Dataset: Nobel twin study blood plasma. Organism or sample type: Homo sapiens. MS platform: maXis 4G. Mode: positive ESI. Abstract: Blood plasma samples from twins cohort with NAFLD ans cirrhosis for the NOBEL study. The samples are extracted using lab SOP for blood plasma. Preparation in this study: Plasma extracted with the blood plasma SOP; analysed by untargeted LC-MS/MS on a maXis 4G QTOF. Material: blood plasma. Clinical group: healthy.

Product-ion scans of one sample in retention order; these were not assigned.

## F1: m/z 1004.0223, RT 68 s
944.0029, 100;
944.9998, 31;
84.0800, 21;
204.0520, 10;
946.0367, 9;
801.8991, 9;
919.4820, 9;
576.7215, 8;
743.9291, 8;
421.0517, 8

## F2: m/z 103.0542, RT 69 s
103.0542, 100;
84.9582, 23;
86.0677, 4;
84.0799, 3;
85.0321, 2

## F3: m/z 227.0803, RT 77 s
120.0799, 100;
166.0856, 97;
163.9413, 10;
175.9782, 9;
145.9261, 8;
123.0819, 8;
132.0784, 8;
161.9736, 8;
204.9401, 7;
211.1100, 7

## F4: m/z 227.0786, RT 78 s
166.0882, 100;
120.0810, 77;
168.0816, 11;
204.0092, 11;
84.9585, 11;
167.1462, 10;
189.0175, 8;
143.9955, 8;
186.9554, 8;
100.0785, 7

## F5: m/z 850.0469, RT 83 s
808.0042, 100;
675.9830, 28;
299.9257, 20;
623.0546, 19;
809.0141, 19;
245.9373, 15;
720.5020, 15;
543.9718, 14;
850.0520, 14;
319.9253, 13

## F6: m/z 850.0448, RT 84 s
808.0034, 100;
227.0809, 14;
809.0136, 13;
670.9910, 11;
175.0359, 11;
358.9532, 11;
570.0264, 11;
165.9387, 11;
212.9190, 10;
451.9116, 10

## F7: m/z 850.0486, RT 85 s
807.9994, 100;
807.9111, 25;
431.9406, 18;
850.0427, 15;
265.9863, 14;
626.9276, 14;
662.9567, 13;
809.0204, 11;
243.9475, 10;
536.9692, 10

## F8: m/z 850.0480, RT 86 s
808.0021, 100;
675.9880, 15;
271.3286, 13;
810.0086, 12;
327.9870, 11;
244.9590, 11;
185.9470, 10;
338.8231, 10;
424.9839, 10;
246.9203, 9

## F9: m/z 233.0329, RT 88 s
125.9860, 100;
84.9587, 60;
233.0295, 47;
144.9610, 33;
216.9998, 29;
116.9790, 20;
143.9989, 19;
181.0383, 18;
85.0269, 17;
195.9136, 16

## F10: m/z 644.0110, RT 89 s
644.0090, 100;
161.9646, 23;
373.3146, 16;
511.9927, 12;
465.0936, 12;
382.0353, 11;
413.0810, 11;
391.7929, 10;
583.1346, 10;
444.8068, 9

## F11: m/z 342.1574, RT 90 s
110.0711, 100;
342.1566, 18;
285.2789, 17;
219.0199, 11;
295.2049, 10;
326.0123, 10;
175.0111, 10;
265.0523, 10;
226.9770, 9;
282.0817, 9

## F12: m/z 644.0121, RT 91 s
644.0093, 100;
242.8770, 16;
527.9680, 14;
296.9891, 14;
126.0285, 14;
277.0369, 12;
430.7774, 12;
558.8351, 12;
353.9019, 12;
527.3113, 12
